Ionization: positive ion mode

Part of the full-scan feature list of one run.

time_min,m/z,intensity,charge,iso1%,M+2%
0.34,197.101,1.1e4,-,-,-
0.34,196.877,1.9e4,-,-,-
0.34,203.933,9.2e3,-,-,-
0.34,394.033,5.1e3,-,-,-
0.34,398.035,3.8e3,-,-,-
0.35,175.357,2.7e4,-,-,-
0.35,364.909,1.8e4,-,-,-
0.35,157.108,1.1e4,-,-,-
0.35,514.344,5.5e3,-,-,-
0.35,290.145,2.8e4,-,-,-
0.35,189.134,2.5e4,-,-,-
0.35,348.933,1.8e4,-,-,-
0.35,353.053,1.5e4,-,-,-
0.35,185.959,1.4e4,-,-,-
0.35,399.147,9.5e3,-,-,-
0.35,414.005,9.1e3,-,-,-
0.35,389.127,8.1e3,-,-,-
0.35,374.097,7.2e3,-,-,-
0.35,169.985,6.8e3,-,-,-
0.35,263.015,5.9e3,-,-,-
0.35,357.966,3.8e3,-,-,-
0.36,137.070,1.9e4,-,-,-
0.36,290.149,1.9e4,-,-,-
0.36,430.008,1.0e4,-,-,-
0.36,347.037,9.9e3,-,-,-
0.36,417.249,9.6e3,-,-,-
0.36,86.095,8.5e3,-,-,-
0.36,488.057,8.4e3,-,-,-
0.36,405.203,8.2e3,-,-,-
0.36,375.203,5.6e3,-,-,-
0.36,301.187,5.5e3,-,-,-
0.36,467.968,4.6e3,-,-,-
0.36,544.351,4.4e3,-,-,-
0.36,418.206,4.3e3,-,-,-
0.36,511.101,2.5e4,1,14,-
0.36,298.995,1.5e4,-,-,-
0.36,304.163,1.5e4,-,-,-
0.36,283.020,1.5e4,-,-,-
0.36,102.054,1.4e4,-,-,-
0.36,126.021,1.1e4,-,-,-
0.36,335.076,9.3e3,-,-,-
0.36,373.032,6.5e3,-,-,-
0.36,113.070,5.6e3,-,-,-
0.36,402.968,5.6e3,-,-,-
0.36,409.002,5.5e3,-,-,-
0.36,908.278,5.5e3,-,-,-
0.36,419.191,5.3e3,-,-,-
0.36,565.029,5.2e3,-,-,-
0.36,549.055,5.0e3,-,-,-
0.36,359.929,3.8e3,-,-,-
0.37,284.081,1.2e4,-,-,-
0.37,381.961,9.0e3,-,-,-
0.37,313.055,8.6e3,-,-,-
0.37,344.086,7.8e3,-,-,-
0.37,340.022,7.4e3,-,-,-
0.37,433.207,7.1e3,-,-,-
0.37,334.036,5.7e3,-,-,-
0.37,417.976,5.5e3,-,-,-
0.37,319.998,5.3e3,-,-,-
0.37,320.978,4.9e3,-,-,-
0.37,336.949,4.6e3,-,-,-
0.37,114.065,1.5e4,-,-,-
0.37,746.218,8.8e3,1,27,-
0.37,261.104,8.2e3,-,-,-
0.37,254.069,7.9e3,-,-,-
0.37,129.065,7.5e3,-,-,-
0.37,310.114,6.9e3,-,-,-
0.37,730.246,6.6e3,-,-,-
0.37,235.093,6.2e3,-,-,-
0.37,381.083,5.5e3,-,-,-
0.38,332.096,2.2e4,-,-,-
0.38,205.082,1.3e4,-,-,-
0.38,370.072,7.8e3,-,-,-
0.38,584.167,5.2e3,-,-,-
0.38,471.012,4.8e3,-,-,-
0.38,422.107,4.3e3,-,-,-
0.38,332.993,4.2e3,-,-,-
0.38,433.060,3.9e3,-,-,-
0.38,274.093,2.6e4,1,12,-
0.38,689.218,2.5e4,1,23,-
0.38,244.082,2.4e4,-,-,-
0.38,228.978,2.2e4,-,-,-
0.38,138.054,1.2e4,-,-,-
0.38,369.252,1.2e4,-,-,-
0.38,102.090,1.2e4,-,-,-
0.38,260.172,7.3e3,-,-,-
0.38,326.955,6.2e3,-,-,-
0.38,70.064,4.9e3,-,-,-
0.38,213.001,4.2e3,-,-,-
0.38,446.041,3.8e3,-,-,-
0.39,317.196,2.8e4,-,-,-
0.39,374.219,2.4e4,-,-,-
0.39,403.088,2.2e4,1,14,-
0.39,345.215,2.0e4,-,-,-
0.39,244.078,1.8e4,-,-,-
0.39,416.227,1.5e4,-,-,-
0.39,343.209,1.5e4,1,23,-
0.39,415.050,1.4e4,-,-,-
0.39,329.195,1.3e4,1,23,-
0.39,144.101,9.4e3,-,-,-
0.39,373.218,8.5e3,-,-,-
0.39,488.264,8.4e3,-,-,-
0.39,276.157,8.1e3,-,-,-
0.39,318.185,7.1e3,-,-,-
0.39,174.112,6.8e3,-,-,-
0.39,402.240,6.2e3,-,-,-
0.39,359.201,5.3e3,-,-,-
0.39,543.369,5.0e3,-,-,-
0.39,177.007,4.9e3,-,-,-
0.39,311.970,4.9e3,-,-,-
0.39,475.265,4.4e3,-,-,-
0.39,474.271,4.2e3,-,-,-
0.39,473.120,3.9e3,-,-,-
0.40,360.226,2.4e4,-,-,-
0.40,386.241,2.3e4,-,-,-
0.40,112.050,2.1e4,-,-,-
0.40,186.108,2.0e4,-,-,-
0.40,324.058,1.9e4,-,-,-
0.40,362.013,1.6e4,-,-,-
0.40,375.222,1.4e4,1,23,-
0.40,272.173,1.3e4,-,-,-
0.40,136.062,1.3e4,-,-,-
0.40,187.108,1.3e4,-,-,-
0.40,346.043,1.2e4,-,-,-
0.40,388.233,1.2e4,-,-,-
0.40,363.189,1.1e4,-,-,-
0.40,547.293,1.1e4,1,45,-
0.40,430.239,1.0e4,-,-,-
0.40,238.039,1.0e4,-,-,-
0.40,431.241,1.0e4,-,-,-
0.40,173.092,9.2e3,-,-,-
0.40,315.204,8.6e3,-,-,-
0.40,303.204,8.4e3,-,-,-
0.40,432.243,8.2e3,-,-,-
0.40,216.032,6.9e3,-,-,-
0.40,271.154,6.7e3,-,-,-
0.40,484.286,6.1e3,-,-,-
0.40,314.089,6.0e3,-,-,-
0.40,391.147,5.6e3,-,-,-
0.40,357.249,5.5e3,-,-,-
0.40,332.886,5.4e3,-,-,-
0.40,88.021,5.0e3,-,-,-
0.40,445.258,4.9e3,-,-,-
0.40,431.045,4.7e3,-,-,-
0.40,350.124,4.3e3,-,-,-
0.40,129.101,4.2e3,-,-,-
0.40,364.137,4.1e3,-,-,-
0.40,489.258,4.1e3,-,-,-
0.40,353.094,4.0e3,-,-,-
0.40,150.076,3.9e3,-,-,-
0.40,390.237,3.8e3,-,-,-
0.40,139.086,1.4e4,-,-,-
0.40,282.119,9.9e3,-,-,-
0.40,275.933,9.5e3,-,-,-
0.40,330.060,7.9e3,-,-,-
0.40,172.132,7.9e3,-,-,-
0.40,541.301,6.7e3,-,-,-
0.40,234.908,6.7e3,-,-,-
0.40,428.290,6.6e3,-,-,-
0.40,100.020,6.4e3,-,-,-
0.40,179.990,5.9e3,-,-,-
0.40,378.120,5.6e3,-,-,-
0.40,314.084,5.5e3,-,-,-
0.40,483.292,5.2e3,-,-,-
0.40,152.056,4.8e3,-,-,-
0.40,426.252,4.1e3,-,-,-
0.40,334.126,4.0e3,-,-,-
0.41,161.980,1.2e4,-,-,-
0.41,275.936,1.0e4,-,-,-
0.41,154.941,3.9e3,-,-,-
0.41,392.134,3.8e3,-,-,-
0.41,316.995,9.3e3,-,-,-
0.41,145.048,6.3e3,-,-,-
0.41,207.986,4.8e3,-,-,-
0.41,283.985,4.6e3,-,-,-
0.42,193.930,1.1e4,-,-,-
0.42,279.096,6.9e3,-,-,-
0.42,254.011,4.9e3,-,-,-
0.42,175.255,5.7e3,-,-,-
0.43,316.997,8.4e3,-,-,-
0.43,147.112,6.5e3,-,-,-
0.44,265.023,1.2e4,-,-,-
0.44,292.199,5.7e3,1,15,-
0.44,130.526,4.6e3,-,-,-
0.45,195.968,2.2e4,-,-,-
0.45,214.917,4.2e3,-,-,-
0.46,218.983,1.4e4,-,-,-
0.46,646.043,4.9e3,1,30,10
0.46,218.151,4.3e3,-,-,-
0.46,139.531,4.0e3,-,-,-
0.47,270.952,1.1e4,-,-,-
0.47,172.975,6.5e3,-,-,-
0.48,232.013,5.4e3,-,-,-
0.49,123.040,4.3e3,-,-,-
0.50,110.008,1.9e4,1,16,-
0.51,128.949,1.5e4,-,-,-
0.51,176.037,1.0e4,-,-,-
0.51,218.151,4.3e3,-,-,-
0.51,156.041,7.5e3,-,-,-
0.51,159.968,6.3e3,-,-,-
0.51,142.975,6.0e3,-,-,-
0.52,188.128,5.5e3,-,-,-
0.52,167.012,4.6e3,-,-,-
0.52,154.990,4.5e3,-,-,-
0.52,255.945,4.2e3,-,-,-
0.52,88.952,2.4e4,-,-,-
0.52,141.001,1.8e4,-,-,-
0.52,131.085,1.4e4,-,-,-
0.52,88.021,1.2e4,-,-,-
0.52,280.097,1.0e4,-,-,-
0.52,151.035,8.2e3,-,-,-
0.52,375.218,5.8e3,-,-,-
0.53,202.038,1.7e4,-,-,-
0.53,160.132,8.7e3,1,10,-
0.53,247.041,1.1e4,-,-,-
0.53,254.007,4.9e3,-,-,-
0.54,189.123,2.3e4,1,8,-
0.54,196.987,2.2e4,-,-,-
0.54,210.017,8.9e3,-,-,-
0.54,211.106,7.9e3,-,-,-
0.54,283.034,4.8e3,-,-,-
0.54,126.092,4.6e3,-,-,-
0.54,386.238,4.5e3,-,-,-
0.54,181.009,4.3e3,-,-,-
0.54,371.112,2.5e4,1,14,-
0.54,348.068,1.9e4,-,-,-
0.54,259.134,1.7e4,-,-,-
0.54,186.112,1.5e4,-,-,-
0.54,392.128,9.0e3,-,-,-
0.54,346.037,8.5e3,-,-,-
0.54,368.989,8.2e3,-,-,-
0.54,331.043,7.1e3,-,-,-
0.54,304.160,5.9e3,-,-,-
0.54,277.032,5.6e3,-,-,-
0.54,303.200,5.0e3,-,-,-
0.54,376.933,4.3e3,-,-,-
0.54,230.113,4.0e3,-,-,-
0.55,324.058,2.3e4,-,-,-
0.55,124.038,1.3e4,-,-,-
0.55,262.130,7.8e3,-,-,-
0.55,267.056,7.4e3,-,-,-
0.55,364.063,7.4e3,-,-,-
0.55,125.069,3.9e3,-,-,-
0.55,128.985,2.2e4,-,-,-
0.55,309.049,2.0e4,-,-,-
0.55,119.018,1.6e4,-,-,-
0.55,139.086,1.2e4,-,-,-
0.55,173.011,9.7e3,-,-,-
0.55,154.035,8.2e3,-,-,-
0.55,362.010,6.5e3,-,-,-
0.55,244.971,6.3e3,-,-,-
0.55,293.071,4.3e3,-,-,-
0.55,185.028,3.9e3,-,-,-
0.56,110.974,2.8e4,-,-,-
0.56,136.023,2.0e4,-,-,-
0.56,316.989,7.2e3,-,-,-
0.56,297.012,6.2e3,-,-,-
0.56,160.016,5.2e3,-,-,-
0.56,232.116,4.5e3,-,-,-
0.56,180.544,4.1e3,-,-,-
0.56,198.036,3.8e3,-,-,-
0.56,188.022,2.4e4,-,-,-
0.56,145.048,7.9e3,-,-,-
0.56,393.002,6.1e3,1,13,-
0.56,146.995,5.0e3,-,-,-
0.56,172.042,4.1e3,-,-,-
0.57,346.996,1.7e4,-,-,-
0.57,302.969,6.9e3,-,-,-
0.57,285.978,6.9e3,-,-,-
0.57,271.687,6.7e3,-,-,-
0.57,183.006,4.8e3,-,-,-
0.57,174.003,4.3e3,-,-,-
0.57,365.007,4.3e3,-,-,-
0.57,542.359,4.0e3,-,-,-
0.57,377.024,3.9e3,-,-,-
0.57,167.509,3.7e3,-,-,-
0.57,96.043,5.9e3,-,-,-
0.57,158.505,5.5e3,-,-,-
0.57,406.144,5.2e3,-,-,-
0.58,234.012,1.1e4,-,-,-
0.58,337.055,1.0e4,1,13,11
0.58,87.025,6.8e3,-,-,-
0.58,249.046,5.4e3,-,-,-
0.59,313.051,7.7e3,-,-,-
0.59,422.014,3.8e3,-,-,-
0.59,324.043,2.9e4,1,15,6
0.60,295.064,1.2e4,-,-,-
0.60,401.058,7.8e3,-,-,-
0.60,300.006,5.7e3,-,-,-
0.60,216.017,5.0e3,-,-,-
0.60,317.536,4.4e3,-,-,-
0.60,283.034,4.0e3,-,-,-
0.60,193.003,2.9e4,-,-,-
0.60,205.020,2.8e4,1,24,14
0.60,237.989,2.2e4,-,-,-
0.60,156.020,1.4e4,2,16,-
0.60,120.019,1.2e4,-,-,-
0.60,236.970,1.2e4,-,-,-
0.60,247.138,1.0e4,-,-,-
0.60,108.514,8.3e3,-,-,-
0.60,288.027,8.3e3,-,-,-
0.60,358.043,8.2e3,-,-,-
0.60,341.058,7.4e3,1,33,19
0.60,327.000,6.0e3,-,-,-
0.60,94.039,5.9e3,-,-,-
0.60,87.999,5.5e3,-,-,-
0.60,208.973,4.0e3,-,-,-
0.60,177.025,3.9e3,-,-,-
0.60,165.024,3.8e3,-,-,-
0.60,360.013,3.8e3,2,36,-
0.61,237.986,2.2e4,-,-,-
0.61,239.006,7.5e3,-,-,-
0.61,292.000,6.3e3,2,30,-
0.61,97.005,4.2e3,-,-,-
0.61,290.973,3.8e3,-,-,-
0.61,117.518,1.1e4,-,-,-
0.63,258.943,5.9e3,-,-,-
0.63,139.986,4.7e3,-,-,-
0.64,229.152,8.6e3,-,-,-
0.64,226.958,5.3e3,-,-,-
0.64,110.008,2.1e4,-,-,-
0.65,128.951,1.8e4,-,-,-
0.65,185.022,4.1e3,-,-,-
0.67,150.077,1.3e4,-,-,-
0.67,405.207,8.4e3,1,17,-
0.68,288.962,9.7e3,-,-,-
0.68,172.013,8.9e3,2,16,-
0.68,221.014,7.5e3,1,20,-
0.68,278.020,7.3e3,-,-,-
0.68,366.031,7.3e3,-,-,-
0.68,167.996,6.9e3,-,-,-
0.68,296.031,4.8e3,-,-,-
0.68,258.031,4.6e3,-,-,-
0.68,338.042,4.3e3,-,-,-
0.68,281.017,4.1e3,-,-,-
0.68,361.029,3.8e3,-,-,-
0.68,455.946,3.8e3,-,-,-
0.69,232.013,1.4e4,-,-,-
0.69,320.029,1.4e4,-,-,-
0.69,343.023,1.1e4,-,-,-
0.69,273.038,9.7e3,-,-,-
0.69,250.025,9.0e3,-,-,-
0.69,255.003,8.5e3,-,-,-
0.69,84.044,7.3e3,-,-,-
0.69,227.032,7.0e3,-,-,-
0.69,366.036,6.6e3,1,22,-
0.69,229.973,5.4e3,-,-,-
0.69,510.010,5.3e3,1,22,-
0.69,181.019,5.2e3,2,20,-
0.69,135.028,4.6e3,-,-,-
0.69,338.037,4.5e3,-,-,-
0.69,116.511,4.0e3,-,-,-
0.69,121.991,3.8e3,-,-,-
0.70,125.516,6.6e3,-,-,-
0.70,209.021,6.2e3,-,-,-
0.70,269.529,6.1e3,-,-,-
0.70,297.037,6.1e3,-,-,-
0.70,198.024,5.2e3,-,-,-
0.71,223.032,3.9e3,-,-,-
0.73,112.977,4.1e3,-,-,-
0.74,218.977,5.0e3,-,-,-
0.74,151.035,4.1e3,-,-,-
0.74,165.048,5.1e3,-,-,-
0.74,218.980,4.3e3,-,-,-
0.74,258.943,3.8e3,-,-,-
0.75,203.034,5.4e3,-,-,-
0.75,220.023,3.9e3,-,-,-
0.76,290.945,4.1e3,-,-,-
0.76,167.011,5.4e3,-,-,-
0.76,185.023,4.8e3,-,-,-
0.77,298.040,7.0e3,-,-,-
0.77,187.055,4.3e3,-,-,-
0.78,79.018,5.6e3,-,-,-
0.78,218.151,6.6e3,-,-,-
0.79,218.977,4.7e3,-,-,-
0.80,206.048,1.0e4,-,-,-
0.80,118.121,5.5e3,-,-,-
0.81,306.027,4.7e3,2,24,-
0.82,181.025,6.7e3,-,-,-
0.82,210.018,1.3e4,-,-,-
0.82,180.539,7.5e3,-,-,-
0.82,412.981,6.9e3,1,17,-
0.82,332.009,5.6e3,2,26,-
0.82,292.026,3.7e3,-,-,-
0.83,346.018,1.7e4,-,-,-
0.83,330.035,1.5e4,1,22,-
0.83,347.037,1.4e4,-,-,-
0.83,380.995,1.3e4,-,-,-
0.83,364.063,7.1e3,-,-,-
0.83,213.509,5.6e3,-,-,-
0.83,388.066,4.9e3,-,-,-
0.83,399.003,4.7e3,-,-,-
0.83,162.528,2.8e4,2,14,-
0.83,313.051,2.7e4,1,22,16
0.83,405.059,2.0e4,2,28,-
0.83,203.007,1.6e4,-,-,-
0.83,196.986,1.1e4,-,-,-
0.83,386.085,8.3e3,2,35,-
0.83,133.048,5.4e3,-,-,-
0.83,397.069,4.6e3,2,47,-
